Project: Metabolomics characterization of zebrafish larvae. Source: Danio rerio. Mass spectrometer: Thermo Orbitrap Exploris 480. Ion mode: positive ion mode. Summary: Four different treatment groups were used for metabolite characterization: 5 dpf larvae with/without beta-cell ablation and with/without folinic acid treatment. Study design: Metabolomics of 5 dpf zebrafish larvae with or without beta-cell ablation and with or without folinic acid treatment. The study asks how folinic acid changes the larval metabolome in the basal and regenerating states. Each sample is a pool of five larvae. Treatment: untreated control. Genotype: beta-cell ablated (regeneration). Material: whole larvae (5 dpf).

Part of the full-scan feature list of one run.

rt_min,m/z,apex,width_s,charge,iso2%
7.56,156.042,1.8e5,7,-,-
7.56,547.971,1.7e5,5,1,-
7.56,200.023,1.3e5,11,-,-
7.56,887.685,1.3e5,5,-,-
7.56,200.068,1.1e5,3,-,-
7.56,512.024,8.8e4,6,-,-
7.56,505.004,7.8e4,9,-,-
7.56,98.692,7.8e4,3,-,-
7.56,558.996,7.7e4,5,-,-
7.57,891.067,1.6e5,6,-,-
7.57,505.961,1.2e5,6,-,-
7.57,376.183,1.1e5,4,-,-
7.57,197.090,1.0e5,3,-,-
7.57,184.094,8.6e4,4,-,-
7.58,118.123,1.8e5,11,-,-
7.58,90.526,8.3e4,10,-,-
7.60,496.015,4.1e5,5,-,-
7.60,488.235,2.8e5,4,1,-
7.60,118.061,2.0e5,4,-,-
7.60,230.089,8.5e4,4,-,-
7.60,199.108,7.7e4,6,-,-
7.60,170.058,7.6e4,6,-,-
7.60,265.043,7.2e4,5,-,-
7.61,515.329,2.4e5,5,-,-
7.61,100.063,2.4e5,7,-,-
7.61,649.022,1.9e5,5,-,-
7.61,99.055,1.6e5,9,-,-
7.61,514.326,7.8e4,5,-,-
7.62,243.109,8.8e4,6,-,-
7.62,563.978,7.8e4,5,-,-
7.63,109.081,4.6e5,3,-,-
7.63,228.143,4.6e5,4,-,-
7.63,197.129,4.4e5,5,-,-
7.63,291.130,3.9e5,4,-,-
7.63,283.045,3.2e5,5,-,-
7.63,231.170,2.8e5,5,-,-
7.63,389.180,2.0e5,5,-,-
7.63,187.108,2.0e5,9,-,-
7.63,227.139,1.3e5,6,-,-
7.63,246.206,1.0e5,29,-,-
7.63,665.018,9.7e4,4,-,-
7.63,129.066,9.0e4,7,-,-
7.63,202.056,8.9e4,9,-,-
7.63,611.066,8.8e4,3,-,-
7.63,627.063,8.5e4,7,-,-
7.63,196.097,8.2e4,5,-,-
7.63,196.125,7.8e4,5,-,-
7.63,534.173,7.5e4,4,-,-
7.64,102.055,6.8e5,5,1,-
7.64,74.060,6.4e5,7,-,-
7.64,539.017,4.5e5,4,-,-
7.64,79.043,3.8e5,5,-,-
7.64,152.071,1.7e5,5,-,-
7.64,164.008,1.5e5,6,-,-
7.64,425.044,1.1e5,5,-,-
7.64,163.098,1.1e5,9,-,-
7.64,237.012,1.0e5,4,-,-
7.64,199.001,9.9e4,14,-,-
7.64,78.067,9.4e4,17,-,-
7.64,105.068,8.9e4,4,-,-
7.64,91.070,8.8e4,4,-,-
7.64,514.298,8.5e4,5,-,-
7.64,207.053,8.5e4,6,-,-
7.65,296.066,6.4e5,4,-,-
7.65,166.115,3.9e5,3,-,-
7.65,332.145,3.7e5,4,-,-
7.65,166.102,2.9e5,4,-,-
7.65,454.136,2.4e5,3,-,-
7.65,391.183,1.7e5,5,-,-
7.65,296.091,1.6e5,5,-,-
7.65,385.220,1.6e5,3,-,-
7.65,125.000,1.4e5,4,-,-
7.65,459.146,9.7e4,3,-,-
7.65,538.015,8.7e4,5,-,-
7.65,180.103,7.4e4,5,-,-
7.66,515.213,6.2e5,3,1,-
7.66,520.157,6.1e5,5,1,12
7.66,252.144,4.6e5,7,1,-
7.66,367.149,3.4e5,3,-,-
7.66,181.106,3.3e5,5,-,-
7.66,176.128,3.2e5,7,-,-
7.66,189.123,3.2e5,5,-,-
7.66,177.087,1.6e5,4,-,-
7.66,199.144,1.6e5,7,-,-
7.66,519.154,1.3e5,5,-,-
7.66,507.133,1.3e5,7,-,-
7.66,261.102,1.2e5,6,-,-
7.66,294.145,1.1e5,5,-,-
7.66,218.114,1.1e5,3,-,-
7.66,377.167,1.0e5,5,-,-
7.66,316.163,9.4e4,3,-,-
7.66,160.097,8.8e4,5,-,-
7.66,152.057,7.5e4,7,-,-
7.66,224.128,7.3e4,19,-,-
7.67,288.096,1.6e5,6,-,-
7.67,305.134,1.1e5,5,-,-
7.67,89.071,7.3e4,11,-,-
7.69,179.093,2.7e5,3,-,-
7.69,197.103,2.0e5,7,-,-
7.69,196.119,1.6e5,3,-,-
7.69,89.055,1.2e5,8,-,-
7.69,115.087,1.1e5,17,-,-
7.70,76.076,1.8e5,7,-,-
7.71,100.063,4.3e5,4,-,-
7.71,441.176,3.7e5,4,-,-
7.71,275.081,2.7e5,3,-,-
7.71,375.224,2.6e5,3,1,-
7.71,410.221,2.2e5,5,-,-
7.71,315.115,2.0e5,4,1,-
7.71,226.050,2.0e5,5,-,-
7.71,304.161,1.8e5,5,-,-
7.71,654.072,1.6e5,6,-,-
7.71,331.093,1.5e5,3,-,-
7.72,206.055,7.0e5,8,1,-
7.72,153.084,6.9e5,7,-,-
7.72,148.074,6.5e5,7,-,-
7.72,222.029,5.9e5,7,-,-
7.72,169.058,5.1e5,7,-,-
7.72,440.120,4.2e5,5,-,-
7.72,242.115,3.3e5,3,-,-
7.72,399.129,2.4e5,3,-,-
7.72,229.067,2.2e5,6,-,-
7.72,185.032,2.2e5,7,-,-
7.72,198.052,2.2e5,4,-,-
7.72,185.071,1.8e5,7,-,-
7.72,362.132,1.7e5,3,-,-
7.72,238.045,1.7e5,5,-,-
7.72,341.128,1.6e5,6,-,-
7.72,325.092,1.5e5,6,-,-
7.72,153.090,1.5e5,6,-,-
7.72,135.060,1.4e5,5,-,-
7.72,222.077,1.3e5,4,-,-
7.72,210.072,1.3e5,7,-,-
7.72,152.081,1.2e5,9,-,-
7.72,293.146,8.8e4,4,-,-
7.72,254.019,8.7e4,4,-,-
7.72,439.117,8.7e4,4,-,-
7.72,357.083,8.5e4,3,-,-
7.72,352.112,8.3e4,3,-,-
7.72,691.070,8.1e4,5,-,-
7.72,171.076,7.9e4,9,-,-
7.73,140.082,1.7e5,5,-,-
7.73,99.079,1.2e5,4,-,-
7.73,83.060,1.0e5,10,-,-
7.73,99.068,7.8e4,4,-,-
7.74,99.055,2.2e5,6,-,-
7.74,72.068,1.0e5,4,-,-
7.74,117.066,8.6e4,5,-,-
7.75,85.076,7.1e5,6,-,-
7.75,87.092,3.2e5,6,-,-
7.75,196.073,1.1e5,9,-,-
7.76,213.124,4.0e5,7,-,-
7.76,385.129,3.2e5,6,-,-
7.76,256.150,1.9e5,5,-,-
7.76,276.155,1.8e5,5,-,-
7.76,258.145,1.8e5,4,-,-
7.76,204.098,9.4e4,4,-,-
7.76,150.076,8.1e4,6,-,-
7.78,88.039,3.9e5,5,-,-
7.78,361.183,3.7e5,5,1,-
7.78,184.065,3.3e5,7,-,-
7.78,147.070,2.5e5,3,-,-
7.78,259.085,2.4e5,5,-,-
7.78,267.070,2.0e5,5,-,-
7.78,262.051,1.6e5,12,-,-
7.78,377.203,1.6e5,4,-,-
7.78,418.230,1.2e5,4,-,-
7.78,120.102,9.1e4,8,-,-
7.78,322.188,8.0e4,5,-,-
7.78,327.112,7.6e4,7,-,-
7.79,139.068,6.7e5,7,-,-
7.79,432.123,3.7e5,4,1,-
7.79,389.215,2.3e5,4,1,-
7.79,110.057,2.0e5,4,-,-
7.79,277.109,2.0e5,6,-,-
7.79,185.114,1.7e5,5,-,-
7.79,163.071,1.6e5,5,-,-
7.79,285.176,1.2e5,7,-,-
7.79,384.150,8.9e4,5,-,-
7.79,371.113,8.4e4,4,-,-
7.79,586.319,7.7e4,4,-,-
7.79,202.065,7.4e4,11,-,-
7.79,116.034,7.4e4,8,-,-
7.80,114.066,6.9e5,6,-,-
7.80,344.134,5.4e5,6,1,-
7.80,168.077,4.2e5,10,1,-
7.80,87.055,3.5e5,7,-,-
7.80,333.177,2.6e5,5,1,-
7.80,102.091,1.8e5,20,-,-
7.80,192.123,1.7e5,24,-,-
7.80,260.102,1.5e5,6,-,-
7.80,86.096,1.1e5,85,-,-
7.80,204.088,7.7e4,4,-,-
7.80,182.092,7.5e4,12,-,-
7.81,242.135,5.0e5,5,-,-
7.81,441.155,2.6e5,6,1,-
7.81,173.092,1.5e5,8,-,-
7.81,241.132,7.5e4,6,-,-
7.82,386.113,1.5e5,7,1,-
7.83,88.076,5.7e5,6,-,-
7.84,159.088,6.4e5,7,1,-
7.84,190.082,1.0e5,5,-,-
7.84,227.114,9.4e4,6,-,-
7.86,264.119,3.9e5,5,1,-
7.86,363.188,1.6e5,6,1,-
7.88,198.087,3.5e5,20,-,-
7.88,103.087,2.1e5,11,-,-
7.88,253.130,1.6e5,15,-,-
7.88,282.156,1.4e5,7,-,-
7.88,101.017,7.2e4,17,-,-
7.89,475.177,1.2e5,4,1,-
7.90,266.124,3.7e5,6,1,-
7.90,381.080,2.7e5,6,1,-
7.90,325.113,2.4e5,5,1,-
7.90,145.050,1.0e5,4,-,-
7.90,460.240,9.4e4,6,-,-
7.90,97.028,9.3e4,5,-,-
7.90,388.181,8.5e4,5,-,-
7.92,365.106,5.9e5,6,1,-
7.92,343.124,5.7e5,5,1,-
7.92,85.028,1.8e5,5,-,-
7.92,310.176,1.4e5,9,1,-
7.92,286.140,1.3e5,7,-,-
7.92,303.031,1.1e5,7,-,-
7.92,125.090,1.1e5,5,-,-
7.92,163.060,7.7e4,6,-,-
7.92,122.081,7.7e4,18,-,-
7.93,446.187,7.8e4,6,-,-
7.95,359.193,3.9e5,6,1,-
7.95,367.066,2.5e5,27,-,-
7.95,274.013,1.5e5,50,-,-
7.95,408.232,1.4e5,6,-,-
7.95,165.088,1.3e5,23,-,-
7.95,393.250,1.1e5,6,-,-
7.95,369.061,1.1e5,27,-,-
7.96,114.066,6.7e5,9,-,-
7.96,111.055,6.3e5,11,1,-
7.96,304.162,4.6e5,5,1,-
7.96,170.092,4.4e5,11,1,-
7.96,320.184,3.8e5,5,-,-
7.96,108.056,2.9e5,6,1,-
7.96,364.703,2.5e5,6,2,-
7.96,339.176,2.0e5,5,1,-
7.96,294.181,1.4e5,6,1,-
7.96,338.145,1.1e5,5,-,-
7.96,280.128,1.1e5,6,-,-
7.96,319.180,8.3e4,5,-,-
7.96,270.100,7.3e4,5,-,-
7.97,377.146,1.2e5,6,-,-
7.97,371.187,1.1e5,6,-,-
7.97,351.176,1.1e5,6,1,-
7.97,252.109,8.9e4,11,-,-
7.99,157.074,2.1e5,28,-,-
7.99,280.139,1.8e5,6,1,-
8.00,81.045,6.8e5,7,-,-
8.00,290.184,3.7e5,5,-,-
8.00,100.063,2.0e5,10,-,-
8.00,289.180,7.2e4,6,-,-
8.01,340.198,2.0e5,6,1,-
8.01,156.083,1.3e5,13,-,-
8.01,119.081,8.5e4,11,-,-
8.03,105.110,2.4e5,2,-,-
8.03,305.229,9.6e4,6,-,-
8.06,284.122,7.6e4,9,-,-
8.07,104.102,1.2e5,5,-,-
8.08,114.066,6.3e5,6,-,-
8.09,81.045,6.2e5,9,-,-
8.11,268.104,1.4e5,22,-,-
8.12,260.197,5.9e5,15,1,-
8.12,385.726,1.8e5,8,2,-
8.12,104.102,1.3e5,9,-,-
8.12,230.158,1.3e5,6,-,-
8.13,241.130,2.1e5,5,1,-
8.14,116.107,4.4e5,3,-,-
8.15,110.071,5.6e5,18,-,-
8.15,272.018,4.0e5,51,-,-
8.15,276.192,1.6e5,6,1,-
8.15,540.263,1.5e5,5,-,-
8.15,129.102,8.2e4,13,-,-
8.16,148.133,1.2e5,13,-,-
8.16,261.156,1.1e5,6,-,-
8.16,522.203,7.7e4,5,1,-
8.19,81.045,5.9e5,13,-,-
8.19,105.104,1.0e5,12,-,-
8.19,163.098,1.0e5,4,-,-
8.20,269.093,3.2e5,8,-,-
8.21,246.108,7.0e5,7,-,-
8.21,239.150,1.9e5,8,1,-
8.21,249.107,1.5e5,7,-,-
8.21,237.090,1.5e5,7,1,-
8.21,198.113,1.3e5,7,-,-
8.21,261.031,1.3e5,7,-,-
8.21,245.105,1.2e5,8,-,-
8.21,278.994,1.1e5,8,-,-
8.21,285.067,7.6e4,6,1,-
8.23,116.107,6.3e5,7,1,-
8.23,104.103,1.1e5,6,-,-
8.23,82.052,9.9e4,38,-,-
8.24,245.057,5.9e5,9,1,6
8.24,222.102,4.5e5,7,-,-
8.24,199.123,1.1e5,6,-,-
8.24,182.110,1.1e5,6,-,-
8.24,248.161,1.0e5,6,-,-
8.24,238.076,9.3e4,7,-,-
8.24,135.088,7.6e4,6,-,-
8.26,104.110,2.8e5,13,-,-
8.26,242.642,2.1e5,5,2,-
8.26,104.112,1.2e5,15,-,-
8.26,368.064,1.2e5,7,-,-
8.26,484.277,8.4e4,6,1,-
8.27,101.071,2.3e5,52,-,-
8.27,290.209,8.0e4,6,-,-
8.27,145.097,7.4e4,53,-,-
8.28,128.118,1.4e5,5,-,-
8.28,126.103,7.2e4,6,-,-
8.30,114.066,6.0e5,16,-,-
8.31,105.110,6.0e5,6,-,-
8.33,178.059,2.5e5,58,-,-
8.34,262.151,3.6e5,6,1,-
8.34,90.091,1.6e5,19,-,-
8.34,708.337,9.1e4,6,-,-
8.35,428.262,1.8e5,6,1,-
8.35,401.106,9.2e4,8,1,-
8.35,279.157,8.4e4,14,-,-
8.36,234.145,1.2e5,7,1,-
8.38,81.045,5.5e5,15,-,-
8.38,87.092,2.6e5,12,1,-
8.38,194.118,8.1e4,48,-,-
8.40,129.102,8.7e4,7,-,-
8.41,275.172,7.3e4,6,-,-
8.45,246.181,1.5e5,12,1,-
8.45,215.125,7.2e4,16,-,-
8.47,114.066,5.9e5,8,-,-
8.50,102.091,6.7e5,11,1,-
8.50,276.167,2.5e5,6,1,-
8.51,177.135,1.4e5,17,-,-
8.57,246.156,2.4e5,7,1,-
8.58,242.208,2.7e5,10,-,-
8.61,85.076,6.9e5,4,-,-
8.61,114.066,5.8e5,18,-,-
8.61,81.045,4.6e5,6,-,-
8.61,164.128,3.2e5,8,1,-
8.61,74.060,2.0e5,4,-,-
8.62,248.161,1.7e5,6,1,-
8.62,110.071,1.4e5,26,-,-
8.62,262.151,1.1e5,6,1,-
8.63,87.092,2.6e5,17,-,-
8.63,104.071,1.8e5,5,1,-
8.64,85.076,7.1e5,6,-,-
8.66,81.045,4.7e5,6,-,-
8.66,232.140,1.5e5,5,-,-
8.67,289.162,7.5e4,7,-,-
8.71,121.109,6.4e5,4,-,-
8.71,138.135,1.6e5,10,-,-
8.71,104.992,1.5e5,47,-,-
8.71,77.091,1.1e5,16,-,-
8.71,218.150,8.2e4,6,-,-
8.72,161.114,1.7e5,10,-,-
8.74,74.060,2.3e5,7,-,-
8.74,137.125,2.0e5,10,-,-
8.74,75.055,9.2e4,39,-,-
8.75,81.045,4.4e5,7,-,-
8.75,244.166,1.2e5,14,-,-
8.75,234.145,7.4e4,7,-,-
8.82,117.102,4.0e5,10,1,-
8.82,100.076,2.0e5,10,-,-
8.84,246.206,7.4e4,44,-,-
8.87,130.097,1.4e5,30,-,-
8.88,160.108,9.7e4,7,-,-
8.90,119.081,9.2e4,28,-,-
8.93,106.086,8.9e4,8,-,-
8.94,87.092,3.3e5,19,1,-
8.94,103.087,2.7e5,24,-,-
8.95,178.109,7.5e4,46,-,-
8.99,103.087,2.4e5,4,-,-
8.99,200.197,2.1e5,36,-,-
9.01,246.156,2.5e5,4,1,-
9.01,218.150,1.3e5,5,-,-
9.01,158.922,8.3e4,5,-,-
9.03,196.878,9.3e4,5,-,-
9.03,202.969,9.2e4,7,-,-
9.03,78.956,7.9e4,5,-,-
9.04,160.901,5.1e5,5,-,-
9.04,156.042,4.4e5,4,-,-
9.04,162.900,8.2e4,6,-,-
9.05,250.808,8.2e4,4,-,-
9.06,120.966,2.7e5,8,-,-
9.06,278.952,2.5e5,4,-,-
9.06,274.910,1.9e5,4,-,-
9.06,300.946,1.4e5,4,-,-
9.06,330.819,1.3e5,5,-,-
9.06,194.033,1.3e5,7,-,-
9.06,356.855,1.3e5,4,-,-
9.06,274.852,1.0e5,3,-,-
9.06,304.903,9.5e4,6,-,-
9.06,454.832,8.6e4,5,-,-
9.08,96.928,4.8e5,5,-,-
9.08,231.989,2.7e5,3,-,-
9.08,310.829,2.6e5,3,-,-
9.08,358.814,2.4e5,3,-,-
